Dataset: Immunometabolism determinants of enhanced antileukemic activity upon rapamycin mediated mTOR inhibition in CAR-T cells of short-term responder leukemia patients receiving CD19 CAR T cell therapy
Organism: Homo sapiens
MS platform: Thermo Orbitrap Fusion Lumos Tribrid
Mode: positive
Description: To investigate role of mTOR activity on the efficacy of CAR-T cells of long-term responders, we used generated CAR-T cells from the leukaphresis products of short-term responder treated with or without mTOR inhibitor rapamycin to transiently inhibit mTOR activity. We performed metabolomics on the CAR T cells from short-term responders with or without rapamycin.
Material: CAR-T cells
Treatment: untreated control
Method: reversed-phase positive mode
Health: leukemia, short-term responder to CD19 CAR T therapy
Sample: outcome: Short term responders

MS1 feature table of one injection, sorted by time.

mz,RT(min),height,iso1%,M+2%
299.0621,13.90,6.0e5,-,-
481.2783,13.90,5.1e5,-,-
384.3108,13.90,3.8e5,-,-
535.2719,13.90,3.8e5,-,-
304.2121,13.91,3.1e5,-,-
465.2838,13.92,4.6e5,-,-
451.2685,13.92,4.2e5,-,-
203.1430,13.92,3.9e5,-,-
407.2048,13.92,3.2e5,-,-
479.3008,13.92,2.9e5,-,-
236.2222,13.93,2.2e6,-,-
323.2582,13.93,5.7e5,-,-
479.2624,13.93,3.7e5,-,-
405.2629,13.93,3.3e5,-,-
370.3549,13.94,7.1e5,-,-
539.2830,13.94,5.4e5,-,-
291.1953,13.94,4.4e5,-,-
363.2517,13.94,4.2e5,-,-
321.1685,13.94,3.7e5,-,-
376.1965,13.94,3.6e5,-,-
365.2681,13.94,3.2e5,-,-
325.2011,13.95,1.6e6,-,-
383.2792,13.95,4.3e5,-,-
400.3056,13.95,3.1e5,-,-
237.1118,13.96,3.8e5,-,-
372.3107,13.96,3.6e5,-,-
101.5087,13.96,3.4e5,-,-
595.3093,13.96,3.3e5,-,-
233.1537,13.96,3.0e5,-,-
343.2112,13.96,2.9e5,-,-
309.2426,13.97,4.7e5,-,-
346.1859,13.97,2.9e5,-,-
327.2532,13.98,8.3e5,-,-
349.2357,13.98,7.6e5,-,-
597.3256,13.98,4.0e5,-,-
369.2635,13.98,3.3e5,-,-
229.1435,13.98,3.0e5,-,-
242.2017,13.99,9.0e5,-,-
422.2386,13.99,3.6e5,-,-
284.9110,13.99,3.3e5,-,-
371.1011,13.99,3.3e5,-,-
344.2067,13.99,3.1e5,-,-
474.3061,13.99,2.9e5,-,-
385.2740,14.00,5.5e5,-,-
186.9563,14.00,4.1e5,-,-
207.0175,14.00,4.0e5,-,-
163.1481,14.00,3.4e5,-,-
165.9829,14.00,3.3e5,-,-
458.4206,14.01,9.0e5,-,-
411.2739,14.01,4.1e5,-,-
480.2802,14.01,3.7e5,-,-
290.1965,14.01,3.6e5,-,-
462.3063,14.01,3.6e5,-,-
194.1176,14.01,3.5e5,-,-
276.1806,14.01,3.5e5,-,-
547.2720,14.01,3.4e5,-,-
365.1572,14.01,3.4e5,-,-
548.2753,14.01,3.4e5,-,-
464.2854,14.01,3.3e5,-,-
518.3327,14.01,3.3e5,-,-
519.2773,14.01,3.2e5,-,-
137.0597,14.01,2.9e5,-,-
490.3013,14.02,4.4e5,-,-
335.2582,14.02,4.3e5,-,-
330.1911,14.02,4.2e5,-,-
462.2701,14.02,3.8e5,-,-
395.1680,14.02,3.5e5,-,-
391.2470,14.02,3.4e5,-,-
569.2937,14.02,3.3e5,-,-
145.1012,14.02,2.9e5,-,-
255.2319,14.03,6.8e5,-,-
523.3257,14.03,4.0e5,-,-
446.3113,14.03,3.2e5,-,-
535.2720,14.03,3.0e5,-,-
327.0782,14.04,1.3e6,-,-
205.1223,14.04,4.5e5,-,-
243.1952,14.04,4.1e5,-,-
388.2694,14.04,3.4e5,-,-
239.2008,14.04,3.4e5,-,-
703.5729,14.04,3.2e5,-,-
631.3300,14.04,3.1e5,-,-
256.1544,14.04,3.0e5,-,-
184.1122,14.05,4.7e5,-,-
464.2486,14.05,3.4e5,-,-
237.2215,14.05,3.4e5,-,-
509.3099,14.05,3.1e5,-,-
123.9643,14.05,2.9e5,-,-
451.3043,14.06,4.8e5,-,-
379.2111,14.06,3.9e5,-,-
655.3670,14.06,3.0e5,-,-
421.2936,14.06,3.0e5,-,-
361.2738,14.07,1.6e6,22,-
524.2745,14.07,8.4e5,-,-
520.3394,14.07,3.2e5,-,-
789.6119,14.07,3.1e5,-,-
463.3048,14.07,2.9e5,-,-
233.1539,14.07,2.9e5,-,-
342.3002,14.08,6.1e5,-,-
207.1015,14.08,3.5e5,-,-
330.2641,14.08,3.2e5,-,-
